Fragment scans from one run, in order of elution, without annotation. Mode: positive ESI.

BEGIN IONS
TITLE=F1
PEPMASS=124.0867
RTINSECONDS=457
115.9704 8
124.0871 100
END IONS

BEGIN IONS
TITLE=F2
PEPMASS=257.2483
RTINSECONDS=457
89.0611 70
103.0726 100
109.1044 68
111.1160 77
117.0755 65
163.1380 69
164.0804 67
177.1646 62
228.2043 42
238.2027 58
239.2215 52
250.8481 46
END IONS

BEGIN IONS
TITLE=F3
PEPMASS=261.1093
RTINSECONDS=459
184.1501 5
192.9897 6
204.1660 4
245.2180 3
261.1085 100
END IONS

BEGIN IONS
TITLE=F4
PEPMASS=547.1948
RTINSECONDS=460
229.8929 7
232.8976 8
233.0717 19
271.8394 10
303.0954 11
336.9994 9
337.0278 10
337.1014 100
337.2742 4
338.0619 11
338.0919 21
338.3498 4
340.9821 4
347.2610 8
433.9347 12
504.2779 6
545.3502 8
END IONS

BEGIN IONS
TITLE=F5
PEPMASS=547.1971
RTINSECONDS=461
186.1400 6
233.0765 23
249.9965 6
256.2379 4
294.1832 3
319.2330 5
337.1002 100
338.0995 16
371.1482 4
413.9461 4
419.8789 4
END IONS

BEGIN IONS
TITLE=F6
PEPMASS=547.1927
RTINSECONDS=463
185.8616 9
217.0826 9
233.0836 20
264.9059 7
267.1463 8
279.1526 12
297.0783 8
337.0268 8
337.0504 5
337.1039 100
338.0919 25
338.1178 18
339.1103 10
365.1328 9
375.3730 8
414.8263 8
421.9164 6
499.8072 6
END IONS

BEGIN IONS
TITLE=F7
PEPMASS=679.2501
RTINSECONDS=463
337.1053 64
338.1077 11
365.1322 100
366.1357 23
367.1375 3
END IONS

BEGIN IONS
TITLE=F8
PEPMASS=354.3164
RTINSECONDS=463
147.0891 13
216.9240 11
249.1200 15
253.0143 14
253.2878 11
286.9273 9
295.9417 8
298.0234 11
313.2958 24
314.2978 19
331.2603 27
331.3050 58
332.2318 14
332.2940 20
335.2253 12
349.3158 43
352.3592 14
354.3161 100
END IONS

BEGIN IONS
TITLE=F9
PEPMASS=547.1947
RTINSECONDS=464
95.0070 8
217.0761 5
226.9468 4
233.0408 5
233.0795 15
335.9237 5
337.1005 100
337.2110 7
338.1015 23
339.1042 8
409.6780 6
477.1081 7
520.9442 5
527.4119 6
545.3829 6
END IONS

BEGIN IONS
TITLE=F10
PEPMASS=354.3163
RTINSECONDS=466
95.0105 25
126.9465 16
128.1007 15
147.0905 15
179.1056 7
205.1451 14
226.9574 12
231.0634 12
231.1734 15
253.2744 22
331.2469 13
331.3003 100
331.8857 7
332.2494 17
332.2910 15
337.2082 11
354.3203 61
END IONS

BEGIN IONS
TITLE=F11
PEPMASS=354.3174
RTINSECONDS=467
88.0250 21
95.0089 25
99.0437 19
120.0465 16
143.1248 16
147.0855 32
217.0893 16
250.1584 18
275.1391 21
288.0630 21
315.2711 14
331.2234 15
331.2646 28
331.3129 95
332.2547 22
332.3010 41
352.3157 15
354.3163 100
END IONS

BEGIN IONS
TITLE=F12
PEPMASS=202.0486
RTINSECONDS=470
87.0332 20
96.9405 18
133.9719 12
161.0517 11
177.9648 5
202.0460 100
END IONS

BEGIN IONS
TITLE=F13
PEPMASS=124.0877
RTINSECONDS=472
123.0840 4
123.9658 12
124.0198 4
124.0460 7
124.0629 9
124.0871 100
END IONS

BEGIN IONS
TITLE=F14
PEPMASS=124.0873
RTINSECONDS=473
83.0686 8
124.0865 100
END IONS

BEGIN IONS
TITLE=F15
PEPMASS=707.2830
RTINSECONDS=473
238.9208 4
308.3008 3
337.0881 6
365.1334 100
366.1232 10
366.1401 10
367.1546 7
431.1903 5
704.6557 5
END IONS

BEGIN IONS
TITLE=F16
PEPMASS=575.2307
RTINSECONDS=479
190.1006 22
243.2092 16
258.9819 20
260.9917 14
261.0964 22
262.0612 16
265.1165 19
267.1255 16
287.2861 14
336.9755 18
337.1072 100
338.0685 15
338.1063 41
341.3926 16
344.9989 22
365.1437 81
366.0174 14
366.1125 22
END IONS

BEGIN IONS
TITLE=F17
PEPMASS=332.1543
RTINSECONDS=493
127.1495 14
149.0558 100
150.0674 42
207.0836 17
221.1478 11
308.8574 19
316.1072 16
330.2633 15
END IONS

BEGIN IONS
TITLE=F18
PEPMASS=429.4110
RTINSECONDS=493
111.1158 100
122.1103 54
123.1145 65
133.1128 63
159.0714 57
165.1641 46
189.1651 47
191.1748 83
203.1881 43
205.1925 49
207.2024 49
219.2151 65
221.1676 54
226.9400 51
248.2486 50
291.0823 45
351.1362 47
400.7751 55
END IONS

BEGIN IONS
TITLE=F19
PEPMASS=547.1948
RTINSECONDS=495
95.0810 4
230.7505 3
233.0789 11
240.2189 9
256.2389 9
264.2512 5
320.9198 8
337.0468 8
337.1088 100
338.1073 6
338.4118 7
340.1296 10
345.0351 6
END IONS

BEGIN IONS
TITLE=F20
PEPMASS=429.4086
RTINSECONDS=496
91.0522 26
95.0857 24
109.0697 34
109.1023 18
119.0847 28
123.1211 28
133.1082 26
140.1377 24
167.0558 26
184.8770 21
191.1832 26
203.1581 21
207.2115 42
216.1826 24
231.0237 21
287.0312 21
358.3720 22
429.4088 100
END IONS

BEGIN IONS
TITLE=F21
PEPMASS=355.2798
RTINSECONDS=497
99.0585 19
101.0408 11
117.0695 13
125.1297 9
172.0984 11
217.0924 4
222.0558 10
231.1470 12
286.8352 14
331.2360 9
331.3065 49
331.8990 9
332.3076 21
349.2286 12
353.2950 9
355.2832 100
END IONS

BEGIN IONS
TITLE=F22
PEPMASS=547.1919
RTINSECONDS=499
227.2089 12
233.0761 37
243.9366 9
251.1518 16
259.0551 9
337.1033 100
338.0934 35
339.0716 9
358.2107 5
435.2686 9
489.3323 9
545.4608 12
END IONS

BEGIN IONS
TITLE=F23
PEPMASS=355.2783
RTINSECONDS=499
187.0103 15
218.0749 22
219.9950 14
317.8405 5
331.3110 36
353.0700 12
355.2828 100
END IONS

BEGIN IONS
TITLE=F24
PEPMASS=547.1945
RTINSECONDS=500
162.9145 6
204.8673 8
221.1098 7
228.9582 6
233.0573 9
233.0788 13
239.0334 6
243.0896 4
261.1226 4
293.2079 7
337.0376 6
337.1017 100
338.1196 11
343.1397 4
364.8791 4
365.1045 5
455.2233 4
489.8222 6
END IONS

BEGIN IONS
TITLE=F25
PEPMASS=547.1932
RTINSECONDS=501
233.0818 16
236.0658 10
239.0355 6
291.0254 7
306.9344 8
324.7713 8
337.1005 100
337.6633 5
338.0738 12
338.0988 10
339.2590 6
343.8231 3
353.1063 10
END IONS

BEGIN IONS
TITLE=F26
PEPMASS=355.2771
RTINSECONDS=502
169.0826 2
222.0572 6
223.0566 7
310.2906 4
313.2928 3
331.2963 9
331.9145 8
349.3180 6
353.0471 4
355.2817 100
END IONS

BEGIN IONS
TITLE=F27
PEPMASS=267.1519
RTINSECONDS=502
97.0654 100
249.1407 22
END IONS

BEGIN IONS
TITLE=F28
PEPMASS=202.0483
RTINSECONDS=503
87.0437 11
115.9825 16
182.9620 10
184.1398 10
202.0469 100
END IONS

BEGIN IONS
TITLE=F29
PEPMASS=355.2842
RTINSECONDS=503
208.0337 48
222.0578 83
230.1280 96
324.1373 72
331.2952 93
332.3059 50
353.1610 100
END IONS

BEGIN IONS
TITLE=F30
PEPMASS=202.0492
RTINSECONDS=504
155.9749 100
182.0468 88
END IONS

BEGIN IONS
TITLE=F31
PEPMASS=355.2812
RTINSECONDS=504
171.0643 18
185.0788 18
217.0853 4
222.0443 10
226.9477 13
228.9205 9
241.0917 6
287.2575 8
299.0183 5
331.3192 13
331.8230 15
355.2852 100
END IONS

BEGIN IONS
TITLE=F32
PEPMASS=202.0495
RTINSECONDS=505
114.0336 13
135.0606 30
175.0457 18
175.0830 29
177.9601 20
178.9559 21
202.0461 100
END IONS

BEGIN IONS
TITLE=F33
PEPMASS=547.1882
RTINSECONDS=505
184.8895 8
207.0924 8
208.9156 9
233.0816 16
255.1934 5
273.1882 7
334.2731 8
337.0032 9
337.0456 17
337.1060 100
338.1088 18
340.1982 4
434.8116 7
446.0137 7
468.9149 8
481.1534 7
529.2406 5
544.4323 5
END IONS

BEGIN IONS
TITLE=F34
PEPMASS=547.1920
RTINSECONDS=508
184.8969 19
204.9739 14
219.1429 15
233.0802 16
277.0053 9
305.1306 15
337.0056 28
337.0604 26
337.1100 100
338.1073 18
380.1474 10
481.3932 9
545.3839 8
END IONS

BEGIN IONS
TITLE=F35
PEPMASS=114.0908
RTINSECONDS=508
96.0853 17
114.0912 100
END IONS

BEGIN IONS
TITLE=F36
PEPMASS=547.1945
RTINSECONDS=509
80.9438 7
120.9525 13
161.1310 10
167.1579 16
233.0012 16
233.0470 9
233.0791 27
255.0582 9
260.9804 8
270.3093 7
300.7695 11
321.8944 11
337.0410 19
337.0987 100
339.2267 9
404.3722 14
448.2914 9
545.4444 9
END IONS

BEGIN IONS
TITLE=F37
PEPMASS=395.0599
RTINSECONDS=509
105.0725 29
119.0865 31
123.1184 22
137.0340 8
185.1268 22
228.2015 6
337.1100 100
338.0992 28
393.2644 21
393.3137 31
END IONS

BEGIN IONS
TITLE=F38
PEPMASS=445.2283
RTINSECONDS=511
167.9258 37
221.1440 18
234.0816 25
258.9887 12
259.0407 19
300.1298 10
315.0919 19
334.0988 18
425.3406 21
429.3278 12
442.8676 8
443.3147 18
443.3486 16
445.2339 100
END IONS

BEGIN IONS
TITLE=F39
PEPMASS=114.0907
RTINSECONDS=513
114.0749 15
114.0933 100
END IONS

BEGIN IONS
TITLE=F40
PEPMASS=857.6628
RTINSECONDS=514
157.1234 5
176.1223 6
177.1137 5
178.1113 4
184.0755 4
223.8813 6
283.2766 8
289.0768 5
331.2058 5
337.1052 9
365.1344 5
431.1638 5
498.3963 4
544.4907 4
602.4272 4
854.6390 4
855.6614 5
857.6603 100
END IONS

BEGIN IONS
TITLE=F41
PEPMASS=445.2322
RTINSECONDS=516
130.0656 9
180.9412 7
209.2234 10
231.0365 8
233.0739 7
259.0337 10
263.2119 8
266.9840 12
275.1332 8
315.1103 7
318.9721 11
335.1275 9
371.1552 6
389.1516 4
443.3377 14
445.2309 100
END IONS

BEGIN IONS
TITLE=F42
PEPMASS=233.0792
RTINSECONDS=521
152.0775 8
233.0777 100
END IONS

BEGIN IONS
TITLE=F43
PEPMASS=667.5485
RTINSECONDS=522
157.1188 6
159.1474 7
183.9502 5
214.9483 9
288.1160 5
325.0668 5
337.0874 5
339.1003 6
351.1399 6
351.2150 5
365.1355 11
457.0441 5
664.4470 5
664.5328 6
664.5909 5
665.4861 5
665.5493 16
667.5550 100
END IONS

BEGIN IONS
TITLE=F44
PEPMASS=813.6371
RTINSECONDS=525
115.0752 3
149.0723 3
233.0791 3
233.1718 3
284.2635 5
309.2647 3
313.2006 3
337.0976 5
337.1298 2
365.1402 3
366.7751 3
398.3666 3
557.4184 3
631.9183 2
800.0963 2
810.6678 5
811.9965 3
813.6406 100
END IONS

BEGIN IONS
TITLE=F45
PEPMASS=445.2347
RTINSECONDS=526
208.1680 37
259.0308 15
315.7404 14
343.1230 32
365.1405 32
371.1837 16
375.9169 35
389.1322 31
389.1698 29
442.3748 30
443.2326 15
443.3407 100
END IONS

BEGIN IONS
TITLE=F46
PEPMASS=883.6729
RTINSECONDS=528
99.1101 51
192.0271 46
199.1309 53
305.1546 44
309.2549 72
337.1035 100
365.0428 57
365.1131 49
519.3738 47
581.4740 44
685.4435 46
712.9356 44
827.5832 80
879.5887 49
879.7253 96
880.7342 83
881.6766 87
881.7366 63
END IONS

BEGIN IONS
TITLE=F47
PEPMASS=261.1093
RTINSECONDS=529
203.1480 5
261.1099 100
END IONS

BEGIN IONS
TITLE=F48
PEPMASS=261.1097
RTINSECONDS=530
201.0104 5
201.0789 9
202.0919 7
242.1072 9
261.1057 100
END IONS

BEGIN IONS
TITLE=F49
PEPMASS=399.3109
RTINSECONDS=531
233.0699 31
271.2619 56
315.3036 27
327.1969 19
337.0504 29
337.1001 90
339.0954 60
343.3362 42
397.3905 100
END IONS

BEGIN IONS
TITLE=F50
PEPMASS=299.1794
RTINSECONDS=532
150.0747 23
173.1372 15
263.1159 20
265.1470 14
275.1076 13
279.2322 17
299.1825 100
END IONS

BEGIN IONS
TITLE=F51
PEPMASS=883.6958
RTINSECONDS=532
219.0512 4
219.0927 3
221.1221 3
310.2807 8
311.2946 4
337.0844 5
337.7332 3
338.1146 4
401.1617 3
435.1847 4
519.3705 4
555.2609 4
607.8231 3
685.4728 5
879.7312 6
881.6907 3
882.0638 3
883.6890 100
END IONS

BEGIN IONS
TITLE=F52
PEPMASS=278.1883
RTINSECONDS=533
218.1010 16
234.1254 17
261.2159 16
262.1205 13
265.8835 4
278.1859 100
END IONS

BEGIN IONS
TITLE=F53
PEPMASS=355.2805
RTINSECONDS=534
161.0495 12
272.0928 6
353.2567 5
355.2784 100
END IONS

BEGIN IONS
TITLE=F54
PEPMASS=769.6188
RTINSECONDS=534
226.9547 3
233.1715 3
283.2635 3
284.2688 3
309.2610 3
337.1097 6
337.2299 3
340.2368 3
366.1307 4
439.3530 3
452.3514 3
594.9150 3
599.3956 3
723.3837 3
765.5210 4
766.6542 3
767.5941 3
769.6116 100
END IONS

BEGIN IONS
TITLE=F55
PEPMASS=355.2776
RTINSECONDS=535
217.0634 8
222.0087 6
338.3485 8
353.2085 8
353.3173 6
355.2824 100
END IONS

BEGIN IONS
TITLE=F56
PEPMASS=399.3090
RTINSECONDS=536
141.0203 13
150.1398 15
177.1654 12
195.0082 13
285.8292 6
289.2369 9
322.2407 16
337.0737 10
337.1116 20
338.0977 31
338.2402 20
344.1918 11
381.3600 11
383.1698 19
397.1507 25
397.2936 17
397.3793 16
399.3102 100
END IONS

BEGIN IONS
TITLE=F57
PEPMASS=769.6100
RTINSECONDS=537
117.0882 2
175.1272 2
231.1540 3
283.2544 3
284.2704 7
285.2508 2
289.1500 2
337.1066 3
354.1964 2
360.3041 2
505.3014 2
513.3210 2
599.3515 2
660.5178 2
765.6473 3
766.6674 3
767.6191 2
769.6097 100
END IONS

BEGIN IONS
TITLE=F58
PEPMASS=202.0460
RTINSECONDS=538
143.0731 13
156.1757 22
178.9576 17
202.0473 100
END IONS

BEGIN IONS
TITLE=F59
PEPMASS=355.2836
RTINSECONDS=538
147.0878 80
177.0897 77
187.9391 92
263.0774 85
353.2895 100
END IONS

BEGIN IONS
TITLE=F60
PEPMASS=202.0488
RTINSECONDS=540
87.0285 5
88.0315 12
162.0924 15
178.9569 9
202.0481 100
END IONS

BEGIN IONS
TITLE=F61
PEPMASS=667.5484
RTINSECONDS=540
171.0090 7
223.2245 9
230.1283 9
268.1186 8
337.0981 27
351.0976 10
351.1810 7
354.0554 11
365.1420 14
439.1830 9
538.3341 7
629.4514 8
664.1780 7
664.6219 8
665.4459 9
665.5253 14
665.5897 15
667.5441 100
END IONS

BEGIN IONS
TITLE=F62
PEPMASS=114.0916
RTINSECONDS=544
114.0309 13
114.0645 25
114.0928 100
114.1253 4
END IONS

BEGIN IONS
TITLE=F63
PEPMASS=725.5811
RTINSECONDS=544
95.0800 2
113.1285 2
233.1216 2
284.2630 3
285.8098 2
312.1856 2
327.2094 3
337.0759 2
397.3795 3
470.3495 2
685.4042 3
685.4462 4
686.4262 3
721.6533 3
722.6603 2
723.5263 4
723.5923 3
725.5905 100
END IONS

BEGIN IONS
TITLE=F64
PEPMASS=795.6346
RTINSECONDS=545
134.1236 2
175.1298 2
255.1328 2
261.1032 2
283.2679 2
309.2768 3
310.2835 8
331.2023 2
337.1001 3
423.3660 2
447.2911 2
483.2578 2
514.3583 2
719.4799 2
791.6750 3
792.6887 3
793.6618 2
795.6331 100
END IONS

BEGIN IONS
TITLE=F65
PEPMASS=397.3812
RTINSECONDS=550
147.1168 41
161.1281 22
166.1649 23
174.9954 19
177.1640 16
187.1224 24
201.1538 21
215.1772 18
217.1999 17
258.2291 28
262.1036 23
301.3044 20
337.0671 21
337.1033 34
338.1289 17
339.1097 16
395.3619 21
397.3753 100
END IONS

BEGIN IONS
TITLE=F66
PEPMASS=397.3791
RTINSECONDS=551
161.1308 100
176.1458 38
185.1328 30
189.1596 25
217.0789 28
231.1921 31
243.2000 47
247.2030 62
247.2477 34
250.1621 39
331.1300 31
337.0849 72
337.1229 37
338.1200 37
340.0716 28
380.3304 32
394.9852 31
395.3707 93
END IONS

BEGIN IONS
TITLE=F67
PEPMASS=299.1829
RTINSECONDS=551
150.1370 7
175.1151 16
206.0940 19
233.0576 11
233.0835 14
253.1787 10
299.1826 100
END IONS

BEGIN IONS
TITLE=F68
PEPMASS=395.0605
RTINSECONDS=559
121.0974 8
145.0947 10
159.1156 10
176.0916 5
196.8529 10
199.1476 8
221.2290 12
242.2273 8
253.1130 10
337.1076 100
338.1024 23
373.2124 6
377.3113 7
393.1600 7
393.2485 11
393.3668 7
END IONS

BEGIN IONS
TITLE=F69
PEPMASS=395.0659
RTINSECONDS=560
80.9384 13
91.0569 18
95.0847 11
119.0860 13
151.1011 14
266.9866 12
271.2453 10
292.1958 10
334.3062 11
337.1046 100
338.0947 9
338.1111 13
338.1368 16
377.2975 10
377.3384 15
393.1640 15
393.2136 8
393.2861 8
END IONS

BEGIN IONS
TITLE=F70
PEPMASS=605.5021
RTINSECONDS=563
261.1099 9
265.1577 6
283.2090 5
291.1393 6
291.1685 2
337.1051 7
337.1801 5
338.1157 6
361.2292 7
365.1282 17
365.7193 3
587.5406 6
587.6221 2
589.5625 6
603.4403 5
603.4821 11
605.5067 100
END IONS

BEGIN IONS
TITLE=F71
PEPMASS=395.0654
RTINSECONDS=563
97.0940 23
189.0030 20
213.1607 16
225.1362 14
269.2301 29
332.9783 7
337.0225 16
337.1069 100
338.1004 35
377.3023 21
379.3441 19
393.2956 14
END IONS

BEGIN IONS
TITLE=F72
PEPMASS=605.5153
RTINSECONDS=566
215.1343 8
261.1075 3
264.1364 6
289.0978 4
297.2780 9
298.2819 5
337.1064 14
351.1891 5
365.1009 5
365.1354 4
366.1279 8
415.3513 4
569.4747 4
602.4216 5
602.5265 7
603.3945 5
603.5047 5
605.5101 100
END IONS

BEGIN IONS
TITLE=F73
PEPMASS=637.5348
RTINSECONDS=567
187.1349 3
195.1007 3
216.1690 4
263.8129 3
269.2258 2
284.2816 2
285.2625 4
297.2265 2
321.1842 3
325.1810 2
337.1090 3
353.2264 3
355.2632 3
397.2923 2
622.4066 3
628.9268 2
635.5270 7
637.5285 100
END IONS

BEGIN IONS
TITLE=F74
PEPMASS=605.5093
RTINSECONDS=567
95.0241 9
193.0791 12
229.0489 11
250.9501 7
261.1149 13
267.1619 6
337.1028 7
365.0412 9
365.1267 15
366.1543 14
382.2736 7
412.3415 6
552.3530 5
562.9854 9
591.6061 5
602.5083 9
603.4702 16
605.5036 100
END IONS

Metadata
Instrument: maXis
Study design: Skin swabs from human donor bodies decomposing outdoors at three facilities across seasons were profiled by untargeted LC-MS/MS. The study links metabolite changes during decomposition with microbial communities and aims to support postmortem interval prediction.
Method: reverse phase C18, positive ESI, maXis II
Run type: blank
Dataset: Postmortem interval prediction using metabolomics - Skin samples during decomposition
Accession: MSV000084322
